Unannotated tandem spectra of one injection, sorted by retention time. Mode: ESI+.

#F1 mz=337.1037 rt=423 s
strong (>30%): 337.101
medium (5-30%): 291.128 310.706 320.299 335.187 335.250
weak (<5%): 97.099 141.084 149.098 158.126 199.145 205.007 220.996 228.076 257.090 263.236 269.215 277.142 291.197 309.207 320.251 334.401

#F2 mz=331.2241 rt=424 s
strong (>30%): 331.224
medium (5-30%): 151.095
weak (<5%): 95.084 119.083 121.098 123.112 133.085 149.058 165.157 167.140 201.166 207.063 207.120 211.000 219.214 221.217 239.229 245.218 290.229 297.198 313.271 315.140

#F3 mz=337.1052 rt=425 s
strong (>30%): 335.257 337.102
medium (5-30%): 95.087 159.117 167.038 171.097 187.110 209.078 263.137 291.200 294.036 295.229 321.239
weak (<5%): 109.090 245.150 275.045 335.173

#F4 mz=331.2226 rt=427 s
strong (>30%): 109.100 313.271 331.224
medium (5-30%): 111.115 115.075 125.133 137.131 150.061 151.090 180.109 190.121 194.024 213.189 221.227 225.177 233.190 239.236 240.239 257.246 314.273 329.229 329.288

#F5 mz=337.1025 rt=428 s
strong (>30%): 335.256 337.104
medium (5-30%): 157.102 219.141 315.154
weak (<5%): 167.087 205.155 210.151 233.215 254.163 273.188 283.169 293.204 303.129 319.227 333.687 335.179 335.215

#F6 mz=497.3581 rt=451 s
strong (>30%): 497.358
medium (5-30%): 273.181 381.276 495.353
weak (<5%): 93.071 154.122 181.121 214.109 225.168 227.170 269.130 283.274 298.128 309.127 393.153 413.301 460.352 461.359 477.328 479.353 494.394 495.413

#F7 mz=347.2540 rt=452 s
strong (>30%): 347.251
medium (5-30%): 345.240
weak (<5%): 101.045 111.116 166.163 172.086 189.085 189.155 243.207 245.191 247.229 253.255 269.192 271.176 307.203 307.258 309.164 313.245 325.202 330.107 331.274 345.153

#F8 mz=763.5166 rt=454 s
strong (>30%): 763.516
medium (5-30%): 760.511 761.500
weak (<5%): 139.110 152.073 173.152 199.150 233.145 249.143 262.240 279.202 339.196 361.195 361.298 437.306 438.303 447.230 579.326 607.262 759.509 760.570 761.985

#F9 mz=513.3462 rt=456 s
strong (>30%): 513.340
medium (5-30%): 257.247 275.111 371.251 455.315 493.409 511.330
weak (<5%): 233.153 239.231 251.164 257.096 314.211 326.256 355.257 397.266 415.274 429.294 453.342 494.399 510.365 511.280 511.444

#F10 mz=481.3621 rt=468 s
strong (>30%): 481.361
medium (5-30%): 479.342
weak (<5%): 109.096 111.014 117.090 125.056 159.109 209.114 224.131 231.133 239.129 240.946 244.141 245.183 255.122 257.228 267.193 267.230 279.151 421.179 439.140 441.134

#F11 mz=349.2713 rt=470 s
strong (>30%): 349.269
medium (5-30%): 100.048 151.095 177.088 193.156 309.281 312.278 333.206
weak (<5%): 124.083 322.747 333.305 347.184 347.238

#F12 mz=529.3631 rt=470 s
strong (>30%): 529.361
medium (5-30%): 99.042 113.055 119.088 123.040 139.110 153.160 159.118 167.102 190.112 199.057 207.098 209.117 239.245 313.248 314.230 325.197 329.239 357.111 410.365 527.336 527.400

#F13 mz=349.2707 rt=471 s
strong (>30%): 349.269
weak (<5%): 101.057 110.100 161.128 208.047 229.059 263.121 347.176 347.273

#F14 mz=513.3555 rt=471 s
strong (>30%): 513.359
medium (5-30%): 99.079 113.058 177.096 199.147 256.219 265.138 319.228 347.219 348.221 354.249 355.252 361.231 371.242 372.251 386.241 397.283 415.279 430.296 455.315 511.339 511.376

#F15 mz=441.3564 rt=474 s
strong (>30%): 441.355
medium (5-30%): 99.077 109.096 137.101 149.132 172.085 173.135 179.182 197.125 205.115 229.193 269.127 283.244 313.204 331.307 366.154 439.330 439.359
weak (<5%): 111.112 167.140 203.134 426.329

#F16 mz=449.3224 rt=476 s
strong (>30%): 449.321
medium (5-30%): 111.084 139.032 173.102 176.075 179.143 191.018 212.232 213.093 215.123 226.047 241.203 253.091 255.210 261.210 275.198 329.242 391.208 411.361 430.356 447.305 447.376

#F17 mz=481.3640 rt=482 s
strong (>30%): 463.403 481.365
medium (5-30%): 210.112 239.151 464.404 479.273 479.342
weak (<5%): 97.100 133.088 135.077 162.129 178.103 183.096 195.105 209.063 223.128 223.172 270.225 313.304 339.214 351.133 419.370

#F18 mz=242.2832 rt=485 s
strong (>30%): 242.286
medium (5-30%): 206.196

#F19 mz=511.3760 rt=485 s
strong (>30%): 109.106 123.041 176.158 187.153 189.161 201.162 203.176 237.182 263.201 264.200 267.151 268.226 272.064 297.218 392.344 451.372 452.349 453.366 493.402 509.296 509.371 511.371

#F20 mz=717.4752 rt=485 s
strong (>30%): 717.476
medium (5-30%): 155.071 175.127 407.195 659.474 715.473
weak (<5%): 127.108 132.087 133.083 185.122 217.188 265.156 291.148 295.220 327.237 375.175 387.208 435.248 480.345 662.478 714.469 714.560

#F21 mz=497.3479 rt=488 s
strong (>30%): 497.346
medium (5-30%): 419.377 495.343 495.841
weak (<5%): 133.085 134.102 134.882 175.110 182.079 211.129 223.125 226.149 231.084 239.141 245.233 262.252 280.272 337.093 359.213 367.255 420.380 494.406

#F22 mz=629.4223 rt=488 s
strong (>30%): 90.095 161.135 163.091 181.116 193.124 235.166 249.172 261.190 264.168 281.143 307.146 309.217 336.223 344.229 420.355 522.464 545.166 591.432 595.443 608.488 627.412 627.447

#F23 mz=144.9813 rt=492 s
strong (>30%): 121.963 144.983
medium (5-30%): 84.042 131.959
weak (<5%): 122.896 133.065

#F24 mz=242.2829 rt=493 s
strong (>30%): 242.281
medium (5-30%): 201.113

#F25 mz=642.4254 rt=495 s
strong (>30%): 94.061 141.125 193.084 195.096 229.189 249.146 275.167 277.147 283.255 317.175 318.145 321.218 341.224 343.236 516.362 566.412 587.456 627.473 639.415 639.461 640.478 640.528

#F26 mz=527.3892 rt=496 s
strong (>30%): 527.389
medium (5-30%): 179.066 181.130 214.121 222.156 223.171 241.105 241.155 267.267 269.131 277.270 292.241 293.289 336.257 342.206 359.223 377.238 389.267 425.354 509.376 525.314 525.371

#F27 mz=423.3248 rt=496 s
strong (>30%): 423.321
medium (5-30%): 143.105 145.100 147.114 149.134 155.087 173.136 205.180 218.199 224.148 269.214 273.259 302.242 334.165 365.186 367.292 368.329 405.253 405.341 407.377 421.245 421.330

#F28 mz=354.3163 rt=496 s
strong (>30%): 331.304 354.320
medium (5-30%): 123.116 137.057 153.123 197.080 209.188 243.003 245.191 249.109 249.147 251.155 286.256 293.267 308.203 309.286 312.301 313.297 314.298 327.291 332.307 333.320

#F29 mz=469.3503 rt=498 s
strong (>30%): 101.059 115.114 138.134 149.095 151.071 153.163 173.955 185.141 192.150 217.183 265.151 272.237 291.203 297.253 299.273 349.201 411.335 438.342 467.171 467.226 467.257 467.378

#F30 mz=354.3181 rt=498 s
strong (>30%): 275.277 331.304 354.319
medium (5-30%): 95.012 95.081 97.062 105.067 113.057 113.093 125.134 139.113 159.119 195.088 213.184 309.915 313.292 319.299 323.294 327.284 328.286 332.305 349.316

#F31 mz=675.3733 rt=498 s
strong (>30%): 675.369
medium (5-30%): 117.088 131.069 161.135 175.132 177.124 229.145 265.130 273.143 277.178 291.218 331.220 386.360 411.315 417.249 419.249 446.250 509.290 555.413 606.477 672.478 673.451

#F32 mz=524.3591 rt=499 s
strong (>30%): 524.360
medium (5-30%): 111.040 115.110 118.091 123.080 125.059 153.097 159.113 173.151 196.103 209.068 223.095 233.172 298.216 327.204 359.692 365.145 369.279 507.424 509.375 521.410 522.378

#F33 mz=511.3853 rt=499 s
strong (>30%): 115.110 117.091 173.152 175.130 233.177
medium (5-30%): 117.116 133.087 136.104 185.132 231.194 234.180 249.197 254.108 280.156 289.238 291.212 309.223 311.213 387.265 445.320 485.352 509.377

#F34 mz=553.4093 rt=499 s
strong (>30%): 89.060 117.067 144.063 150.095 173.148 184.071 191.098 209.126 228.130 239.123 251.162 254.139 268.232 280.266 301.165 381.301 511.498 550.406 551.317 551.394 551.473 551.625

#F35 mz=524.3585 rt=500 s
strong (>30%): 173.153 524.362
medium (5-30%): 89.049 115.108 149.132 181.110 195.060 228.149 231.187 235.127 273.190 280.257 311.251 320.252 351.181 396.239 441.200 503.333 505.321 506.374 509.383 521.383

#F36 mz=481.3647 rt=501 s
strong (>30%): 481.362
medium (5-30%): 123.044 151.141 174.136 175.138 176.145 179.103 230.161 289.238 293.136 317.130 333.075 351.172 353.305 394.199 422.305 443.347 465.357 473.713 478.394 479.225 479.347

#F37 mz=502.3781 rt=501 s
strong (>30%): 115.108 117.090 173.154 175.133 233.174 291.213
medium (5-30%): 118.089 123.036 157.128 173.183 174.154 211.233 231.195 231.213 250.150 295.267 318.244 401.232 463.279 499.377 499.409 500.398

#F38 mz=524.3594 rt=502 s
strong (>30%): 524.362
medium (5-30%): 80.947 95.045 126.081 173.155 179.149 193.090 197.106 208.108 217.141 231.198 235.169 239.239 268.172 275.243 387.265 415.259 470.371 505.401 521.366 521.447 522.588

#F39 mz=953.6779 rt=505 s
strong (>30%): 489.351 951.628 953.674
medium (5-30%): 107.086 169.100 189.123 197.112 233.113 251.160 257.913 279.204 281.164 311.208 315.195 375.226 381.219 391.310 396.945 469.308 483.410 677.526 944.117

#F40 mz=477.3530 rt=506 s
strong (>30%): 477.355
medium (5-30%): 111.121 113.059 154.120 165.125 169.153 233.150 245.187 259.172 271.144 278.176 283.260 285.018 298.272 319.231 360.297 441.353 475.376
weak (<5%): 269.246 287.121 362.207 363.155

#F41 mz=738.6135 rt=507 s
strong (>30%): 145.122 289.236
medium (5-30%): 109.095 117.094 123.117 146.128 165.053 195.102 217.182 301.207 314.141 349.201 361.295 362.314 434.348 505.407 650.557 689.458 721.593 735.536 736.439 736.500

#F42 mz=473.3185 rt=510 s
strong (>30%): 305.130 361.201 471.332 471.366
medium (5-30%): 119.090 165.047 169.100 171.016 181.113 211.171 249.080 251.178 267.087 307.261 330.156 362.202 363.212 413.370 417.266 418.276 457.353 471.215

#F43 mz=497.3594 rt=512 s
strong (>30%): 497.363
medium (5-30%): 109.098 114.134 125.057 153.053 165.087 181.081 195.097 201.110 209.117 211.138 224.138 224.954 331.225 355.254 361.382 400.283 427.306 477.354 495.232 495.265 495.310

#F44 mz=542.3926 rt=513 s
strong (>30%): 115.111 173.152
medium (5-30%): 81.029 101.097 116.113 117.090 174.157 175.132 231.194 233.175 249.205 289.237 291.215 307.244 369.257 371.240 372.246 387.272 407.294 445.314 487.318 523.389

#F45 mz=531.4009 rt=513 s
strong (>30%): 115.111 117.090 173.156 175.132 233.173
medium (5-30%): 81.073 115.075 116.117 118.090 133.078 133.096 176.134 177.146 227.208 231.148 231.198 283.263 343.295 425.313 510.393 523.387 531.406

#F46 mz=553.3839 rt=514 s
strong (>30%): 118.083 170.996 225.109 263.234 267.169 289.239 296.224 313.217 411.359 515.474 516.500 534.494 551.401 551.635 553.386
medium (5-30%): 241.929 257.186 267.003 280.267 294.198 310.096 517.496

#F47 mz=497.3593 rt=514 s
strong (>30%): 495.311 497.361
medium (5-30%): 99.041 112.124 115.078 117.090 139.104 196.136 197.076 200.096 200.119 223.205 228.206 243.194 245.153 252.165 303.185 321.248 323.372 355.262 457.374 495.262

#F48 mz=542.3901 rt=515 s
strong (>30%): 115.111 117.090 173.154 175.133 231.196
medium (5-30%): 107.086 116.116 145.094 164.152 174.153 176.134 185.129 209.117 233.168 243.179 249.235 255.157 261.148 291.218 297.165 412.351 485.354

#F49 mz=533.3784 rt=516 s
strong (>30%): 533.378
medium (5-30%): 81.031 112.114 117.092 133.089 147.074 157.089 195.133 203.139 233.176 245.141 249.110 252.271 272.119 272.260 283.259 291.206 298.278 517.427 531.325 531.360 531.412

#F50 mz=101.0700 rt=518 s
strong (>30%): 101.070
medium (5-30%): 100.084 100.109 101.115

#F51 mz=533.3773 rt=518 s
strong (>30%): 533.377
medium (5-30%): 280.257 512.411 531.283 531.389
weak (<5%): 104.998 135.095 137.092 174.155 189.161 222.163 227.135 237.214 250.161 252.265 278.259 281.269 283.263 283.282 365.037 370.193 376.316

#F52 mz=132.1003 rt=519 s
strong (>30%): 132.104
medium (5-30%): 87.097 121.966

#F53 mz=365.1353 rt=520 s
strong (>30%): 365.140
medium (5-30%): 99.112 107.088 143.083 191.181 291.151 307.167 307.222 334.310 347.172 349.204 363.179 363.353
weak (<5%): 137.056 235.176 243.093 248.135

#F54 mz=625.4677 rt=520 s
strong (>30%): 622.027 623.029 625.464
medium (5-30%): 101.059 175.145 200.068 203.125 269.102 269.933 270.238 274.932 287.952 311.948 337.094 477.991 478.985 558.020 600.449 622.394 622.444 623.362 623.443

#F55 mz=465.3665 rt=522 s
strong (>30%): 463.351 465.362
medium (5-30%): 97.100 119.082 139.078 149.127 162.100 175.112 186.116 191.177 207.205 211.153 275.124 279.189 297.082 319.176 338.182 341.283 365.231 403.258 446.215 447.377

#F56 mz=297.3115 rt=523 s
strong (>30%): 113.131 171.057 175.146 203.155 209.130 238.152 249.980 253.163 255.272 269.072 277.213 279.158
medium (5-30%): 142.127 248.718

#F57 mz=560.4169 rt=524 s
strong (>30%): 115.112 117.090 173.151 175.130 176.135 233.171
medium (5-30%): 101.096 115.075 118.093 174.159 213.126 231.195 232.199 291.215 295.215 349.247 407.294 504.384 515.304 524.404 532.301 543.434

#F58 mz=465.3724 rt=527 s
strong (>30%): 97.059 125.087 197.171 205.125 225.184 236.239 239.145 247.103 294.163 298.077 299.051 300.263 321.194 332.097 336.100 337.158 365.228 405.228 429.296 438.960 447.273 463.291

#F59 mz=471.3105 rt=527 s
strong (>30%): 157.099 187.132 195.096 213.163 217.196 237.108 246.803 263.197 270.272 279.902 317.178 337.277 361.199 367.246 430.388 433.284 455.308 456.355 463.263 468.382 468.412 469.274

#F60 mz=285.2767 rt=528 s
strong (>30%): 257.250 285.275
medium (5-30%): 89.061 101.055 121.103 122.102 125.092 136.119 153.096 153.127 175.115 215.896 229.198 238.225 243.114 247.217 249.098 258.253 261.253 267.194 275.254 276.272

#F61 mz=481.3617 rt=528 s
strong (>30%): 125.093 224.241 237.159 319.199 365.283 464.450 479.357 481.359
medium (5-30%): 97.102 155.146 181.084 207.066 216.139 217.204 241.104 254.245 255.112 271.203 296.140 355.296 465.456 479.219

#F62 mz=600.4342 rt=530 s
strong (>30%): 115.111 173.151 175.132 233.174
medium (5-30%): 81.031 101.096 115.072 116.113 117.089 174.152 214.156 231.194 232.194 249.205 272.198 291.213 317.173 371.235 427.303 429.286 485.361 597.447

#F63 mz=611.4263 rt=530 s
strong (>30%): 611.429
medium (5-30%): 115.110 117.089 173.155 175.134 231.194 243.174 272.201 608.944 609.448 609.509
weak (<5%): 100.082 174.155 183.115 211.093 233.176 246.166 301.217 311.221 337.104 359.193 609.913

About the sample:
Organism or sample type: Homo sapiens
Instrument: maXis
Preparation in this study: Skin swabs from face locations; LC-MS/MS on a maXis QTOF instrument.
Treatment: Colgate facial cleanser
Material: facial skin swab
Time: day 1, 0 hours after first use
Study: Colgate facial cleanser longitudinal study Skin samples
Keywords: Facial cleanser, skin, temporal
Accession: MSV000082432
